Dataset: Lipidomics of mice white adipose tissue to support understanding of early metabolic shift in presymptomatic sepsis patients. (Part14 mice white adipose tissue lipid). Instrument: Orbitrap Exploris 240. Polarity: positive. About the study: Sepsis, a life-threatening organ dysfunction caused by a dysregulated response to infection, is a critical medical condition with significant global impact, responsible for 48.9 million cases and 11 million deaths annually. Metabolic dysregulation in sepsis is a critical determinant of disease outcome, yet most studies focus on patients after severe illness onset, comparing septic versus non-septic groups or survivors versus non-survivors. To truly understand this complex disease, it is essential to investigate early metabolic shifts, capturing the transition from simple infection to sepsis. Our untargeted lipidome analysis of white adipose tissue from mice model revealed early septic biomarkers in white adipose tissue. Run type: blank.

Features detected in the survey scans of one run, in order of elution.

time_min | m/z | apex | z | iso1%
13.33 | 843.622 | 4.9e5 | - | -
13.33 | 1114.350 | 4.9e5 | - | -
13.33 | 779.130 | 4.7e5 | - | -
13.33 | 835.868 | 4.1e5 | - | -
13.33 | 809.816 | 3.9e5 | - | -
13.33 | 817.934 | 3.6e5 | - | -
13.33 | 792.251 | 3.5e5 | - | -
13.33 | 795.142 | 3.4e5 | 3 | 107
13.33 | 874.017 | 3.3e5 | - | -
13.34 | 610.540 | 1.9e6 | 1 | 34
13.34 | 605.585 | 1.2e6 | - | -
13.34 | 777.462 | 6.5e5 | - | -
13.34 | 983.260 | 6.4e5 | - | -
13.34 | 835.616 | 5.3e5 | - | -
13.34 | 848.510 | 5.3e5 | - | -
13.34 | 775.686 | 4.9e5 | - | -
13.34 | 822.606 | 4.9e5 | - | -
13.34 | 767.567 | 4.5e5 | - | -
13.34 | 804.594 | 4.5e5 | - | -
13.34 | 962.315 | 3.9e5 | - | -
13.34 | 881.518 | 3.8e5 | - | -
13.34 | 1311.250 | 3.7e5 | - | -
13.35 | 779.019 | 6.4e5 | - | -
13.35 | 795.258 | 5.6e5 | - | -
13.35 | 767.678 | 5.4e5 | - | -
13.35 | 787.134 | 5.1e5 | - | -
13.35 | 570.547 | 5.0e5 | - | -
13.35 | 864.888 | 4.8e5 | - | -
13.35 | 817.722 | 4.6e5 | - | -
13.35 | 1116.353 | 4.2e5 | - | -
13.35 | 796.699 | 4.1e5 | - | -
13.35 | 834.113 | 3.9e5 | - | -
13.35 | 1198.634 | 3.6e5 | - | -
13.35 | 791.807 | 3.6e5 | - | -
13.36 | 565.567 | 1.9e6 | 1 | 39
13.36 | 892.299 | 1.6e6 | 1 | 78
13.36 | 638.656 | 1.4e6 | 1 | 51
13.36 | 814.602 | 8.7e5 | - | -
13.36 | 964.302 | 8.0e5 | - | -
13.36 | 936.266 | 7.2e5 | 1 | 84
13.36 | 811.487 | 5.6e5 | - | -
13.36 | 782.244 | 5.0e5 | - | -
13.36 | 866.763 | 4.9e5 | - | -
13.36 | 813.155 | 4.8e5 | - | -
13.36 | 806.480 | 4.6e5 | - | -
13.36 | 974.124 | 4.6e5 | - | -
13.36 | 997.142 | 4.2e5 | - | -
13.36 | 1213.147 | 4.1e5 | - | -
13.36 | 756.227 | 4.1e5 | - | -
13.36 | 1255.189 | 3.9e5 | - | -
13.36 | 1225.248 | 3.9e5 | - | -
13.36 | 791.694 | 3.7e5 | 3 | 149
13.36 | 785.469 | 3.5e5 | - | -
13.36 | 828.362 | 3.0e5 | - | -
13.37 | 780.575 | 9.4e5 | - | -
13.37 | 965.303 | 8.7e5 | - | -
13.37 | 973.924 | 5.0e5 | - | -
13.37 | 800.035 | 4.7e5 | - | -
13.37 | 1237.264 | 4.7e5 | - | -
13.37 | 765.902 | 4.6e5 | - | -
13.37 | 857.633 | 4.6e5 | - | -
13.37 | 786.912 | 4.5e5 | - | -
13.37 | 1257.188 | 4.5e5 | - | -
13.37 | 1184.125 | 4.3e5 | - | -
13.37 | 1212.896 | 4.3e5 | - | -
13.37 | 1312.250 | 4.2e5 | 1 | 77
13.37 | 610.625 | 4.1e5 | - | -
13.37 | 973.720 | 4.0e5 | - | -
13.37 | 996.940 | 3.8e5 | - | -
13.37 | 587.549 | 3.2e5 | - | -
13.37 | 1254.191 | 3.1e5 | - | -
13.38 | 1051.154 | 1.9e6 | 1 | 62
13.38 | 1050.155 | 1.7e6 | - | -
13.38 | 1049.155 | 1.5e6 | - | -
13.38 | 824.611 | 8.3e5 | 1 | 53
13.38 | 788.467 | 6.1e5 | - | -
13.38 | 762.564 | 6.0e5 | - | -
13.38 | 803.149 | 5.8e5 | - | -
13.38 | 1008.748 | 5.2e5 | - | -
13.38 | 1227.658 | 5.1e5 | - | -
13.38 | 833.951 | 5.1e5 | 3 | 108
13.38 | 1241.920 | 4.1e5 | - | -
13.38 | 962.717 | 3.9e5 | - | -
13.38 | 785.249 | 3.6e5 | - | -
13.38 | 811.267 | 3.4e5 | - | -
13.38 | 1156.184 | 2.8e5 | - | -
13.39 | 1065.133 | 1.2e6 | 1 | 94
13.39 | 1027.181 | 7.1e5 | 1 | 83
13.39 | 985.732 | 5.9e5 | - | -
13.39 | 1132.275 | 5.5e5 | 1 | 104
13.39 | 1196.310 | 5.3e5 | - | -
13.39 | 853.304 | 4.7e5 | 3 | 96
13.39 | 1020.758 | 3.6e5 | - | -
13.39 | 1256.429 | 3.6e5 | - | -
13.39 | 817.488 | 2.9e5 | - | -
13.39 | 388.254 | 2.6e5 | - | -
13.40 | 1020.358 | 5.7e5 | - | -
13.40 | 1256.190 | 4.9e5 | 2 | 84
13.40 | 937.127 | 4.5e5 | 1 | 79
13.40 | 1200.219 | 4.3e5 | - | -
13.40 | 985.935 | 4.1e5 | - | -
13.40 | 1031.765 | 2.9e5 | - | -
13.40 | 1296.344 | 2.6e5 | - | -
13.41 | 1032.168 | 5.6e5 | - | -
13.41 | 701.409 | 4.8e5 | - | -
13.41 | 1031.965 | 4.6e5 | - | -
13.41 | 863.143 | 4.4e5 | - | -
13.41 | 800.267 | 4.4e5 | - | -
13.41 | 1032.367 | 3.9e5 | - | -
13.41 | 1270.938 | 3.5e5 | - | -
13.41 | 804.598 | 3.3e5 | - | -
13.42 | 952.301 | 6.6e5 | 1 | 84
13.42 | 818.195 | 5.4e5 | - | -
13.42 | 819.194 | 4.9e5 | 1 | 60
13.42 | 1032.567 | 3.4e5 | - | -
13.42 | 1300.213 | 3.3e5 | - | -
13.42 | 750.707 | 3.2e5 | - | -
13.42 | 785.756 | 2.7e5 | - | -
13.42 | 1256.281 | 2.4e5 | - | -
13.42 | 978.762 | 2.4e5 | - | -
13.42 | 1270.238 | 2.2e5 | - | -
13.43 | 1055.584 | 4.7e5 | - | -
13.43 | 936.269 | 4.3e5 | - | -
13.43 | 1222.249 | 4.0e5 | 1 | 113
13.43 | 1066.791 | 3.9e5 | - | -
13.43 | 767.290 | 3.4e5 | - | -
13.43 | 1268.242 | 2.3e5 | - | -
13.43 | 778.233 | 2.2e5 | - | -
13.44 | 971.297 | 5.3e5 | - | -
13.44 | 891.212 | 4.6e5 | 1 | 87
13.44 | 1066.992 | 4.3e5 | - | -
13.44 | 1043.775 | 4.0e5 | - | -
13.44 | 1314.972 | 3.6e5 | - | -
13.44 | 872.986 | 3.6e5 | - | -
13.44 | 1043.975 | 3.4e5 | - | -
13.44 | 758.999 | 2.6e5 | - | -
13.44 | 801.162 | 2.5e5 | - | -
13.44 | 892.163 | 2.4e5 | - | -
13.44 | 1054.982 | 2.2e5 | - | -
13.44 | 882.157 | 1.8e5 | 2 | 171
13.46 | 1078.602 | 4.2e5 | - | -
13.46 | 1344.239 | 3.7e5 | - | -
13.46 | 1078.400 | 2.7e5 | - | -
13.46 | 901.672 | 2.6e5 | 3 | 142
13.46 | 1067.394 | 2.5e5 | - | -
13.46 | 1328.981 | 2.2e5 | - | -
13.46 | 687.443 | 1.8e5 | - | -
13.46 | 274.274 | 1.6e5 | - | -
13.47 | 852.270 | 5.7e5 | - | -
13.47 | 1078.800 | 3.7e5 | - | -
13.47 | 1101.818 | 3.2e5 | - | -
13.47 | 783.586 | 2.8e5 | - | -
13.47 | 1101.616 | 2.8e5 | - | -
13.47 | 1314.719 | 2.7e5 | - | -
13.47 | 629.196 | 2.6e5 | - | -
13.47 | 891.998 | 2.5e5 | - | -
13.48 | 792.307 | 5.0e5 | - | -
13.48 | 794.313 | 3.8e5 | - | -
13.48 | 665.461 | 3.8e5 | - | -
13.48 | 1067.192 | 3.3e5 | - | -
13.48 | 1117.347 | 2.6e5 | - | -
13.48 | 540.447 | 2.2e5 | - | -
13.49 | 1010.250 | 8.3e5 | 1 | 97
13.49 | 1084.344 | 8.2e5 | 1 | 104
13.49 | 1141.202 | 6.5e5 | 1 | 66
13.49 | 878.161 | 6.3e5 | 1 | 88
13.49 | 1113.426 | 6.2e5 | - | -
13.49 | 368.425 | 6.2e5 | 1 | 38
13.49 | 877.161 | 6.0e5 | - | -
13.49 | 1157.182 | 5.7e5 | 1 | 66
13.49 | 950.202 | 5.3e5 | - | -
13.49 | 300.145 | 5.1e5 | - | -
13.49 | 1025.262 | 5.0e5 | - | -
13.49 | 882.324 | 4.8e5 | - | -
13.49 | 1140.211 | 4.5e5 | - | -
13.49 | 1113.624 | 3.8e5 | - | -
13.49 | 1329.226 | 3.7e5 | - | -
13.49 | 1136.438 | 3.6e5 | - | -
13.49 | 1174.287 | 3.6e5 | - | -
13.49 | 964.781 | 3.5e5 | - | -
13.49 | 1113.225 | 2.9e5 | - | -
13.49 | 1090.009 | 2.8e5 | - | -
13.49 | 911.514 | 2.7e5 | - | -
13.49 | 940.366 | 2.3e5 | 3 | 105
13.49 | 716.438 | 1.9e5 | - | -
13.49 | 1373.018 | 1.5e5 | - | -
13.50 | 1162.283 | 1.3e6 | 1 | 96
13.50 | 1119.223 | 1.3e6 | 1 | 82
13.50 | 1177.295 | 1.2e6 | 1 | 70
13.50 | 709.515 | 8.4e5 | - | -
13.50 | 1175.284 | 6.5e5 | - | -
13.50 | 950.041 | 5.3e5 | - | -
13.50 | 1155.182 | 5.0e5 | - | -
13.50 | 921.184 | 4.6e5 | - | -
13.50 | 979.395 | 3.8e5 | - | -
13.50 | 1124.833 | 3.7e5 | - | -
13.50 | 1090.610 | 3.4e5 | - | -
13.50 | 438.379 | 3.4e5 | - | -
13.50 | 1137.042 | 3.1e5 | - | -
13.50 | 1125.231 | 3.0e5 | - | -
13.50 | 1208.277 | 2.5e5 | 1 | 115
13.50 | 344.228 | 1.7e5 | - | -
13.51 | 802.248 | 5.2e5 | 1 | 77
13.51 | 1340.335 | 2.8e5 | 1 | 115
13.51 | 1401.294 | 2.4e5 | 1 | 128
13.51 | 496.421 | 2.4e5 | - | -
13.51 | 528.410 | 2.4e5 | - | -
13.52 | 998.290 | 1.4e6 | 1 | 93
13.52 | 548.504 | 1.2e6 | 1 | 39
13.52 | 1447.159 | 5.4e5 | 1 | 101
13.52 | 1284.276 | 5.2e5 | 1 | 115
13.52 | 1446.159 | 3.6e5 | - | -
13.52 | 1102.195 | 3.2e5 | - | -
13.52 | 1193.238 | 3.2e5 | - | -
13.52 | 1296.347 | 2.9e5 | - | -
13.52 | 1192.236 | 2.3e5 | - | -
13.53 | 945.200 | 1.7e6 | - | -
13.53 | 946.200 | 1.6e6 | 1 | 92
13.53 | 931.221 | 1.2e6 | - | -
13.53 | 929.222 | 1.0e6 | - | -
13.53 | 685.436 | 9.2e5 | - | -
13.53 | 569.433 | 5.0e5 | - | -
13.53 | 1238.263 | 3.7e5 | - | -
13.53 | 1450.155 | 3.6e5 | 1 | 63
13.53 | 950.284 | 3.5e5 | - | -
13.53 | 1343.335 | 3.2e5 | - | -
13.54 | 1386.194 | 5.4e5 | - | -
13.55 | 1058.255 | 1.8e6 | 1 | 101
13.55 | 1387.193 | 9.0e5 | 1 | 83
13.55 | 723.532 | 8.4e5 | - | -
13.55 | 238.099 | 5.5e5 | - | -
13.55 | 951.288 | 4.8e5 | - | -
13.55 | 737.503 | 3.0e5 | - | -
13.55 | 704.212 | 2.7e5 | - | -
13.56 | 1007.345 | 1.4e6 | - | -
13.56 | 891.230 | 1.3e6 | 1 | 71
13.56 | 890.235 | 1.2e6 | - | -
13.56 | 877.161 | 6.8e5 | - | -
13.56 | 223.064 | 5.5e5 | - | -
13.56 | 570.459 | 3.5e5 | - | -
13.57 | 889.230 | 1.2e6 | - | -
13.59 | 1140.251 | 8.5e5 | - | -
13.60 | 227.452 | 1.4e6 | - | -
13.60 | 308.025 | 9.9e5 | - | -
13.60 | 739.553 | 8.5e5 | - | -
13.60 | 286.828 | 8.3e5 | - | -
13.60 | 765.578 | 7.9e5 | - | -
13.61 | 285.010 | 1.7e6 | - | -
13.61 | 1370.364 | 1.5e6 | - | -
13.61 | 286.586 | 1.4e6 | - | -
13.61 | 287.086 | 1.4e6 | - | -
13.61 | 1131.305 | 1.4e6 | - | -
13.61 | 429.089 | 1.3e6 | - | -
13.61 | 225.043 | 1.2e6 | - | -
13.61 | 286.836 | 1.2e6 | - | -
13.61 | 287.336 | 1.1e6 | - | -
13.61 | 445.120 | 1.1e6 | - | -
13.61 | 1132.292 | 1.1e6 | - | -
13.62 | 1161.342 | 1.1e6 | - | -
13.63 | 819.192 | 1.5e6 | - | -
13.63 | 696.240 | 1.1e6 | - | -
13.63 | 1199.218 | 1.0e6 | - | -
13.63 | 1160.342 | 8.1e5 | - | -
13.64 | 817.193 | 1.8e6 | - | -
13.64 | 952.301 | 1.7e6 | - | -
13.64 | 954.301 | 1.1e6 | - | -
13.64 | 313.274 | 6.5e5 | - | -
13.65 | 722.528 | 1.8e6 | 1 | 54
13.65 | 1162.280 | 1.4e6 | 1 | 102
13.65 | 1118.223 | 1.3e6 | 1 | 94
13.65 | 1297.345 | 1.0e6 | 1 | 106
13.65 | 688.608 | 8.6e5 | - | -
13.65 | 1296.343 | 6.5e5 | - | -
13.65 | 659.483 | 6.0e5 | - | -
13.65 | 893.213 | 3.6e5 | - | -
13.65 | 629.196 | 3.2e5 | - | -
13.66 | 1176.287 | 1.5e6 | 1 | 93
13.66 | 223.064 | 4.4e5 | - | -
13.66 | 1343.336 | 3.9e5 | - | -
13.66 | 1158.181 | 2.9e5 | - | -
13.66 | 371.240 | 2.7e5 | - | -
13.66 | 1045.220 | 2.3e5 | - | -
13.66 | 536.165 | 1.9e5 | - | -
13.67 | 520.333 | 2.0e5 | - | -
13.67 | 696.650 | 1.9e5 | - | -
13.68 | 911.277 | 3.8e5 | - | -
13.68 | 484.384 | 2.8e5 | - | -
13.69 | 1415.225 | 5.6e5 | 1 | 88
13.69 | 1326.226 | 3.6e5 | - | -
13.69 | 1414.221 | 3.6e5 | - | -
13.69 | 1268.252 | 3.6e5 | 1 | 102
13.69 | 1324.313 | 3.3e5 | - | -
13.69 | 703.215 | 3.0e5 | - | -
13.71 | 1430.238 | 4.2e5 | 1 | 97
13.71 | 1114.353 | 2.7e5 | - | -
13.71 | 569.433 | 2.2e5 | - | -
13.71 | 282.905 | 1.4e5 | - | -
13.71 | 602.448 | 1.4e5 | - | -
13.72 | 300.145 | 4.7e5 | - | -
13.72 | 1348.236 | 2.2e5 | - | -
13.73 | 964.336 | 6.4e5 | 1 | 91
13.73 | 978.354 | 5.6e5 | 1 | 74
13.73 | 943.219 | 4.2e5 | - | -
13.73 | 1026.284 | 3.3e5 | 1 | 91
13.73 | 1117.351 | 2.8e5 | - | -
13.73 | 752.563 | 2.1e5 | - | -
13.73 | 778.232 | 2.1e5 | - | -
13.73 | 476.306 | 1.9e5 | - | -
13.73 | 258.098 | 1.5e5 | - | -
13.74 | 951.326 | 1.3e6 | - | -
13.74 | 950.325 | 1.3e6 | - | -
13.74 | 1338.188 | 8.3e5 | 1 | 116
13.74 | 278.893 | 2.1e5 | - | -
13.74 | 698.593 | 1.8e5 | - | -
13.74 | 992.739 | 1.3e5 | - | -
13.75 | 1324.172 | 9.3e5 | 1 | 98
13.75 | 909.280 | 9.1e5 | 1 | 76
13.75 | 1208.282 | 7.7e5 | 1 | 86
13.75 | 653.572 | 5.3e5 | 1 | 49
13.75 | 1206.296 | 3.6e5 | - | -
13.75 | 744.672 | 2.6e5 | - | -
13.75 | 834.221 | 2.5e5 | - | -
13.75 | 912.275 | 2.3e5 | - | -
13.75 | 556.442 | 2.3e5 | - | -
13.75 | 938.289 | 2.1e5 | - | -
13.75 | 344.228 | 2.1e5 | - | -
13.75 | 226.952 | 2.0e5 | - | -
13.75 | 549.507 | 2.0e5 | - | -
13.75 | 1264.347 | 1.9e5 | - | -
13.75 | 1404.303 | 1.6e5 | - | -
13.75 | 707.497 | 1.3e5 | - | -
13.76 | 946.200 | 1.9e6 | 1 | 88
13.76 | 945.200 | 1.9e6 | - | -
13.76 | 930.219 | 1.7e6 | - | -
13.76 | 931.221 | 1.6e6 | 1 | 56
13.76 | 929.223 | 1.5e6 | - | -
13.76 | 908.280 | 8.9e5 | - | -
13.76 | 1165.282 | 5.4e5 | - | -
13.76 | 751.561 | 4.1e5 | - | -
13.76 | 971.314 | 4.0e5 | - | -
13.76 | 1042.226 | 3.8e5 | - | -
13.76 | 1189.344 | 3.1e5 | - | -
13.76 | 907.246 | 3.0e5 | - | -
13.76 | 964.781 | 2.4e5 | - | -
13.76 | 540.447 | 2.2e5 | - | -
13.76 | 716.437 | 2.0e5 | - | -
13.76 | 778.584 | 1.8e5 | - | -
13.76 | 728.495 | 1.3e5 | - | -
13.77 | 1133.275 | 1.8e6 | - | -
13.77 | 1446.160 | 9.0e5 | 1 | 133
13.77 | 1195.315 | 7.2e5 | - | -
13.77 | 817.194 | 6.0e5 | - | -
13.77 | 818.194 | 5.4e5 | - | -
13.77 | 730.352 | 3.5e5 | - | -
13.77 | 848.272 | 3.4e5 | 1 | 59
13.77 | 1044.223 | 3.4e5 | - | -
13.77 | 950.283 | 3.1e5 | - | -
13.77 | 686.202 | 2.1e5 | - | -
13.77 | 817.608 | 1.8e5 | - | -
13.77 | 1255.195 | 1.6e5 | - | -
13.78 | 746.326 | 6.7e5 | 1 | 40
13.78 | 1244.173 | 5.4e5 | - | -
13.78 | 1023.219 | 5.0e5 | 1 | 98
13.78 | 1265.347 | 2.7e5 | 1 | 61
13.78 | 1462.210 | 2.0e5 | - | -
13.78 | 350.892 | 1.7e5 | - | -
13.78 | 597.224 | 1.6e5 | - | -
13.79 | 1115.319 | 6.7e5 | - | -
13.79 | 1086.285 | 2.9e5 | 1 | 106
13.79 | 242.121 | 2.5e5 | - | -
13.79 | 740.554 | 2.3e5 | - | -
13.79 | 533.280 | 2.0e5 | - | -
13.80 | 224.128 | 3.4e5 | - | -
13.80 | 1101.303 | 2.7e5 | - | -
13.80 | 1225.328 | 2.7e5 | - | -
13.80 | 572.437 | 2.2e5 | - | -
13.81 | 630.194 | 2.1e5 | - | -
13.81 | 1374.357 | 1.8e5 | - | -
13.81 | 687.444 | 1.6e5 | - | -
13.82 | 1428.227 | 5.4e5 | 1 | 83
13.82 | 1370.163 | 5.2e5 | 1 | 129
13.82 | 696.239 | 4.2e5 | 1 | 65
13.82 | 1427.225 | 3.4e5 | - | -
13.82 | 1140.733 | 2.9e5 | - | -
13.82 | 432.280 | 2.5e5 | - | -
13.82 | 682.180 | 2.4e5 | - | -
13.82 | 1174.285 | 2.2e5 | - | -
13.82 | 1100.299 | 2.1e5 | - | -
13.82 | 1463.209 | 1.7e5 | - | -
13.82 | 744.261 | 1.7e5 | - | -
13.82 | 1045.219 | 1.6e5 | - | -
13.82 | 628.379 | 1.4e5 | - | -
13.83 | 1219.256 | 1.9e6 | 1 | 102
13.83 | 1204.240 | 1.9e6 | 1 | 113
13.83 | 1218.256 | 1.5e6 | - | -
13.83 | 1142.221 | 1.5e6 | 1 | 99
13.83 | 1259.105 | 1.4e6 | 1 | 77
13.83 | 1257.107 | 8.5e5 | - | -
13.83 | 1116.327 | 8.3e5 | - | -
13.83 | 1103.318 | 7.6e5 | - | -
